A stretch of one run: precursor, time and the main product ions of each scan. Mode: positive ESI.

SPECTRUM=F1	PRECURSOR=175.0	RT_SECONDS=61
M/Z       Relative
175.0     62
173.0     24
159.0     58
157.0     63
155.0     27
145.9     25
141.0     67
140.0     37
139.0     100
122.9     59
118.9     25
99.0      25
98.5      22
98.0      25

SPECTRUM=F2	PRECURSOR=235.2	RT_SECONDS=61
M/Z       Relative
234.9     83
218.9     100
216.9     49
216.9     52
201.9     57
200.9     94
198.9     55
184.4     43
183.9     50
175.9     40
167.9     44
149.1     43
136.9     36
134.9     52

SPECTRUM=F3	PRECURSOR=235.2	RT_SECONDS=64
M/Z       Relative
218.9     83
203.9     74
198.9     100
194.9     83
186.9     53
180.9     59
167.0     50
162.4     57
157.0     55
148.4     52
134.5     54
132.9     71
109.1     55
101.0     50

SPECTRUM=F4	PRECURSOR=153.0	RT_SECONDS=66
M/Z       Relative
153.0     41
151.1     22
139.0     21
137.0     17
136.8     12
136.1     19
135.1     19
134.9     100
134.0     21
118.1     21
117.9     22
116.9     33
111.0     21
106.0     17

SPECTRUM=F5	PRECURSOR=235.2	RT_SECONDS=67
M/Z       Relative
235.0     76
233.5     36
218.9     100
213.9     38
209.4     38
200.9     57
198.9     56
187.4     39
176.5     37
165.9     38
153.0     41
149.9     35
146.9     36
114.0     41

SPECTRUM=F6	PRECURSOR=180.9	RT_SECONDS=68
M/Z       Relative
177.0     37
157.0     36
154.9     35
153.0     35
123.0     35
122.1     100
122.1     38
116.9     54
105.1     78
102.0     41
97.1      39
96.9      39
96.0      36
95.1      39

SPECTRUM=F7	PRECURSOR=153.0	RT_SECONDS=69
M/Z       Relative
153.0     39
151.1     14
149.0     21
143.5     20
137.0     8
136.9     23
136.1     20
135.1     6
134.9     87
126.0     12
123.9     17
116.9     100
107.0     19

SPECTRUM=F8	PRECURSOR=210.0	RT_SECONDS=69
M/Z       Relative
194.9     30
177.0     38
173.0     25
159.0     68
143.0     38
134.9     20
134.5     19
134.0     100
125.0     30
122.9     26
116.0     37
107.0     47
98.0      19
89.0      21

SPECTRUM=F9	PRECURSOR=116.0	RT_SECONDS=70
M/Z       Relative
98.0      100

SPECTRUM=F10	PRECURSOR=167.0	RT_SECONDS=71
M/Z       Relative
153.0     32
147.5     35
146.0     30
145.0     30
139.0     39
135.0     33
134.0     30
127.5     36
126.0     38
116.9     35
116.0     35
114.0     33
99.0      100
98.0      65

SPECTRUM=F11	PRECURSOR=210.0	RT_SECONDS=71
M/Z       Relative
195.0     37
194.9     22
177.0     20
173.0     31
159.0     29
153.0     18
143.0     51
134.9     21
134.5     27
134.0     100
125.0     64
116.0     58
107.0     45
98.0      41

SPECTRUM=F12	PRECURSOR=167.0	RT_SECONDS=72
M/Z       Relative
140.9     42
138.0     54
133.1     49
132.9     56
127.0     63
127.0     57
126.0     100
123.9     59
122.1     49
120.9     51
116.9     90
108.0     59
98.0      45
89.0      55

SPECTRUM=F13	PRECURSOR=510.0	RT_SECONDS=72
M/Z       Relative
456.8     58
442.3     48
436.9     59
435.8     62
388.9     100
385.9     50
370.9     53
360.8     51
346.7     67
337.4     52
337.2     53
323.2     53
294.9     49
175.0     53

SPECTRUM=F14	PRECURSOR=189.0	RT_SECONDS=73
M/Z       Relative
179.0     32
177.9     33
177.0     46
159.0     69
151.0     44
141.0     61
135.6     25
134.1     53
122.9     52
122.0     100
117.9     60
117.1     42
116.9     65
98.0      44

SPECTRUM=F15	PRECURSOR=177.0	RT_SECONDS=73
M/Z       Relative
177.0     47
175.0     43
159.0     72
158.0     48
157.0     61
152.9     41
140.0     52
139.0     100
134.9     43
132.0     29
122.9     75
121.0     47
120.0     29
116.9     26

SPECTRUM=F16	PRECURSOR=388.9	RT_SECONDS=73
M/Z       Relative
331.2     81
322.9     62
319.0     72
312.9     60
293.9     66
293.4     76
292.9     59
282.9     57
281.9     73
276.9     100
272.9     61
256.4     66
255.4     60
149.0     77

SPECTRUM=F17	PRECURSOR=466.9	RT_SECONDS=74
M/Z       Relative
390.9     55
386.9     46
373.9     50
370.9     57
352.9     60
350.9     57
334.9     49
332.9     72
330.0     46
316.9     80
312.9     100
308.5     55
294.9     50
291.9     52

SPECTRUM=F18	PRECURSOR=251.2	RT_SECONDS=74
M/Z       Relative
234.9     77
229.9     63
216.9     100
199.4     62
194.9     100
181.0     68
166.4     61
157.0     85
152.9     58
149.9     62
147.9     60
146.0     66
136.0     61
136.0     58

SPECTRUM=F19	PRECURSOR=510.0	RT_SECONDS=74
M/Z       Relative
470.0     62
442.0     50
433.3     55
418.2     63
398.9     62
390.8     57
388.9     100
375.2     59
375.2     68
371.9     56
368.9     57
366.9     51
333.8     55
270.9     50

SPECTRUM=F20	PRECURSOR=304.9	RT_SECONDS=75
M/Z       Relative
280.9     68
280.9     92
272.9     52
271.6     57
264.9     83
263.9     100
244.9     72
240.9     70
233.9     55
230.9     52
227.9     57
215.9     51
210.9     57
190.0     65

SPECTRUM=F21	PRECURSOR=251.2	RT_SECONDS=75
M/Z       Relative
234.9     100
228.9     27
217.4     27
216.9     53
212.5     28
198.9     68
194.9     33
184.1     26
178.9     26
165.0     27
155.9     25
134.9     42
120.1     24
90.5      28

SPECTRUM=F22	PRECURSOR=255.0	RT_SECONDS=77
M/Z       Relative
252.9     65
238.9     68
236.9     100
234.9     85
218.9     86
216.9     47
204.4     48
203.9     62
201.9     51
200.9     68
198.9     68
183.9     66
169.4     43
150.9     43

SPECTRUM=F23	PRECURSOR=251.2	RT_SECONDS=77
M/Z       Relative
248.9     30
234.9     100
216.9     56
211.9     30
208.9     42
208.4     30
202.9     28
198.9     56
194.9     45
191.9     40
181.0     30
162.4     30
146.9     27
146.5     35

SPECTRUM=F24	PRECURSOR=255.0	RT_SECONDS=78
M/Z       Relative
252.9     80
240.4     58
239.9     85
236.9     100
234.9     81
216.9     61
213.9     67
200.9     57
198.9     68
194.9     72
179.4     53
172.0     53
167.5     56
165.9     83

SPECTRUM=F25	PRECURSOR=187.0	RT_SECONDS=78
M/Z       Relative
177.0     79
176.5     65
175.0     50
159.0     100
150.9     51
144.0     60
143.0     62
136.0     54
135.0     50
126.0     53
125.0     61
108.0     60
101.0     50
99.0      50

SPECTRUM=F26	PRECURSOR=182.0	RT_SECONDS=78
M/Z       Relative
164.0     23
153.0     43
143.0     38
141.8     28
141.0     25
134.9     65
134.0     100
126.0     23
125.0     46
118.9     33
116.0     74
110.1     24
107.0     30
98.0      29

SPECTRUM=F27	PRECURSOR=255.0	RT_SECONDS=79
M/Z       Relative
248.9     65
236.9     49
235.0     98
230.9     43
228.1     32
218.9     40
218.9     30
216.9     38
201.9     34
200.9     100
198.9     68
191.9     36
167.9     40
141.1     35

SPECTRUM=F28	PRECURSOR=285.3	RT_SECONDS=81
M/Z       Relative
269.9     59
266.4     61
258.9     54
253.9     58
252.9     100
251.0     52
247.4     53
230.9     54
211.9     59
184.4     55
184.0     51
168.9     54
140.9     51
138.9     54

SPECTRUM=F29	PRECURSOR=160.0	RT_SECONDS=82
M/Z       Relative
140.9     31
140.0     46
138.9     64
136.0     100
134.9     75
134.0     45
126.0     39
125.0     49
120.9     29
117.9     33
111.0     33
107.0     27
100.9     40
99.0      36

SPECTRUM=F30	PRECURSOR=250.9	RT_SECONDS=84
M/Z       Relative
250.9     44
234.9     100
230.9     51
221.9     34
216.9     81
214.9     31
212.9     33
200.9     97
186.9     44
182.4     34
174.4     35
168.9     42
162.9     39
156.9     34

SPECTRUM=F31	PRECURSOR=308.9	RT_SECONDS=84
M/Z       Relative
300.9     42
292.9     76
290.9     43
278.9     43
273.4     46
268.7     45
260.9     100
251.9     42
230.9     52
225.4     42
219.9     41
210.0     45
184.5     43
158.9     41

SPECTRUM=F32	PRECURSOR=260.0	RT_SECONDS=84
M/Z       Relative
238.9     38
237.9     38
237.0     95
218.9     100
208.4     39
200.9     54
198.9     38
198.9     42
183.0     48
176.9     63
147.0     35
129.0     57
125.0     37
98.0      38

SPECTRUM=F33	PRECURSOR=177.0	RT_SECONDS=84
M/Z       Relative
177.0     48
175.0     100
159.0     28
157.0     33
147.0     17
142.0     18
141.0     77
139.9     28
139.0     47
136.0     20
134.9     19
122.9     44
116.9     20
114.0     16

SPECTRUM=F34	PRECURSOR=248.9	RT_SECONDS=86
M/Z       Relative
237.0     39
230.9     31
223.9     33
215.0     33
200.9     31
194.9     48
192.4     31
182.9     100
173.9     64
173.5     35
164.0     30
147.9     32
143.9     39
101.5     31

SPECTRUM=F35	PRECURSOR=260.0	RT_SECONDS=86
M/Z       Relative
238.0     50
237.0     64
234.9     56
223.9     41
218.9     99
218.4     38
207.9     38
200.9     100
194.9     48
166.0     42
138.0     37
134.0     66
116.0     74
94.0      39

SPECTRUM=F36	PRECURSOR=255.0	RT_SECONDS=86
M/Z       Relative
248.9     33
236.9     100
234.9     94
230.9     36
230.9     35
221.9     32
218.9     41
216.9     39
213.9     31
198.9     48
165.9     31
158.9     32
134.9     31
129.0     45

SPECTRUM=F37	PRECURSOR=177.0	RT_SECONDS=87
M/Z       Relative
177.0     93
175.0     39
160.0     52
159.0     74
158.0     31
157.0     71
153.0     32
141.0     100
140.0     28
139.0     79
135.0     29
134.9     39
122.9     90
117.9     28

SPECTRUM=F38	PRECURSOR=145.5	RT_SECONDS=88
M/Z       Relative
143.0     59
135.0     34
134.9     49
134.0     100
125.0     48
116.9     29
116.0     78
111.0     29
107.0     50
106.0     42
98.5      28
98.0      34
97.0      28
89.0      29

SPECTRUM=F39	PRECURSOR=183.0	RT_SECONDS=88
M/Z       Relative
159.0     33
157.0     38
152.0     28
143.0     60
138.0     27
137.5     33
134.9     81
134.0     100
125.0     66
122.9     36
116.9     48
116.0     100
98.0      68
89.0      73

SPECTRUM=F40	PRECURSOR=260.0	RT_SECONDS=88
M/Z       Relative
253.0     57
237.0     64
235.0     100
230.9     48
229.9     51
218.9     66
200.9     96
198.9     64
173.0     48
164.0     48
125.0     57
116.0     96
107.0     49
102.0     73

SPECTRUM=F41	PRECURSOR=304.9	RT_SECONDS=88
M/Z       Relative
284.1     42
283.9     43
263.9     81
251.9     47
248.9     100
244.9     58
243.9     41
231.9     40
229.9     39
227.9     58
226.9     39
212.9     40
153.0     39
125.0     42

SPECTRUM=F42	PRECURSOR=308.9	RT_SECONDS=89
M/Z       Relative
290.9     68
270.4     73
269.9     66
260.9     61
252.0     61
239.9     61
234.4     63
229.9     100
225.9     58
223.4     61
217.4     67
200.9     61
199.4     62
164.9     63

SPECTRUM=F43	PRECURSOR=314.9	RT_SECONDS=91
M/Z       Relative
296.9     85
295.9     56
294.9     65
291.9     61
291.4     45
289.4     50
278.9     91
276.9     61
273.9     100
255.9     60
234.9     51
232.9     57
203.9     47
156.9     57

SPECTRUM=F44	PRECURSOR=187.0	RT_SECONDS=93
M/Z       Relative
180.0     58
177.0     48
176.0     52
159.0     78
141.0     72
134.9     54
126.0     100
125.5     60
118.0     96
117.0     52
116.9     49
108.0     52
107.5     51
100.9     49

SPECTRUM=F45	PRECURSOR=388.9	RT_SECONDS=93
M/Z       Relative
363.9     60
358.8     71
354.9     88
352.9     100
352.4     66
351.9     83
351.5     59
337.5     65
330.9     76
312.9     68
279.9     72
260.9     65
253.4     62
231.9     60

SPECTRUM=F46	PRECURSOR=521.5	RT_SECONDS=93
M/Z       Relative
498.5     96
486.8     54
480.5     100
473.8     53
452.0     57
443.5     66
433.5     54
427.3     53
425.5     67
424.5     56
417.4     55
400.4     61
393.9     53
383.8     60

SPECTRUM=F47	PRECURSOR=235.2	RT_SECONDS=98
M/Z       Relative
235.0     89
218.9     85
216.9     79
215.0     53
213.0     69
212.9     55
200.9     80
198.9     51
191.9     100
167.9     54
165.0     57
164.9     57
158.9     50
154.0     50

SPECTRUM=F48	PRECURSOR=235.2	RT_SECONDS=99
M/Z       Relative
234.9     42
218.9     100
213.9     42
208.9     46
200.9     56
200.9     42
198.9     48
194.9     73
191.9     41
184.3     42
159.1     42
125.9     42
112.9     50
99.0      44

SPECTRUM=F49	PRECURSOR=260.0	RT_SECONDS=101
M/Z       Relative
242.9     39
236.9     92
214.5     39
204.0     37
202.9     38
200.9     70
194.9     54
182.9     41
165.0     37
143.0     100
136.0     40
135.0     42
134.5     37
116.0     87

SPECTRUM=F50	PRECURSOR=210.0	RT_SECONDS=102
M/Z       Relative
177.9     20
173.0     28
169.0     29
160.9     23
159.0     36
143.5     19
143.0     28
141.0     28
134.0     41
125.0     100
123.0     35
116.0     30
107.0     37
98.0      67

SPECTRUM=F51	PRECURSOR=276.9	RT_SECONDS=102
M/Z       Relative
243.9     50
240.9     65
235.0     53
221.9     51
212.9     61
205.4     49
200.9     88
194.9     52
186.9     57
183.9     69
181.0     56
153.0     100
134.9     93
111.1     50

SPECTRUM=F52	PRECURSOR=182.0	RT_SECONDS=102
M/Z       Relative
177.0     60
173.0     42
164.0     39
143.0     41
134.9     96
134.0     82
125.0     33
122.9     38
122.0     47
116.9     38
107.0     79
102.9     32
101.9     61
98.0      100

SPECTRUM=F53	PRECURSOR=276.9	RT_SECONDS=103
M/Z       Relative
248.9     25
240.4     25
221.9     28
212.9     43
200.9     24
199.9     23
195.9     39
194.9     36
192.9     28
192.9     23
183.9     40
171.0     41
162.9     40
134.9     100

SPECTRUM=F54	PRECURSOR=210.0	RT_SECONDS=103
M/Z       Relative
194.9     42
177.0     40
173.0     23
168.9     28
159.0     65
146.0     36
143.5     37
143.0     80
134.0     100
125.0     38
122.9     39
116.8     23
116.0     59
107.0     53

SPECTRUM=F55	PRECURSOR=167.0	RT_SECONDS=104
M/Z       Relative
145.0     54
144.0     51
135.0     56
134.9     100
123.9     55
118.0     53
117.0     46
116.9     50
107.4     44
104.0     43
102.0     44
98.0      43
90.0      73
89.0      45

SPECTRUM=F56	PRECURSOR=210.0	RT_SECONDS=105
M/Z       Relative
187.0     39
177.0     83
153.0     33
143.0     43
141.0     100
136.9     33
134.9     71
134.0     66
125.0     54
123.0     49
116.9     35
116.0     41
98.0      41
89.0      34

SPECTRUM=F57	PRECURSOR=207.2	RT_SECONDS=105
M/Z       Relative
202.0     43
192.0     41
186.9     39
179.9     40
178.9     100
159.0     38
157.0     40
149.5     51
139.0     41
134.9     38
127.0     41
121.0     71
121.0     39
107.0     81

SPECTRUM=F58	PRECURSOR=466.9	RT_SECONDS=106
M/Z       Relative
386.9     34
380.2     34
370.9     100
368.9     44
360.4     38
358.5     34
356.9     39
352.9     40
350.9     32
318.8     46
311.8     37
303.4     31
298.9     38
275.9     33

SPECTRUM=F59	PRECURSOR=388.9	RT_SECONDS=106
M/Z       Relative
389.3     41
370.9     100
368.9     40
344.4     45
332.9     54
320.8     44
312.9     42
312.9     49
308.9     53
302.8     39
298.4     40
274.9     41
149.0     68
134.9     40

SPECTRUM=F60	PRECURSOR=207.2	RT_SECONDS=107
M/Z       Relative
194.9     64
183.9     32
177.0     74
169.9     36
165.9     35
161.9     35
146.9     38
141.0     100
123.1     32
123.0     68
121.0     66
119.0     36
107.1     39
98.0      38

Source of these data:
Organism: Homo sapiens
Instrument: maXis
Preparation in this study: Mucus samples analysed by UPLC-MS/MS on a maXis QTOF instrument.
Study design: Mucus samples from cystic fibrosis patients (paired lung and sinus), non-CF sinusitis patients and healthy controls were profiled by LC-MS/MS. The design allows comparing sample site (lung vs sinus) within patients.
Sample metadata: material: sinus mucus
Dataset: CF sinusitis samples
MassIVE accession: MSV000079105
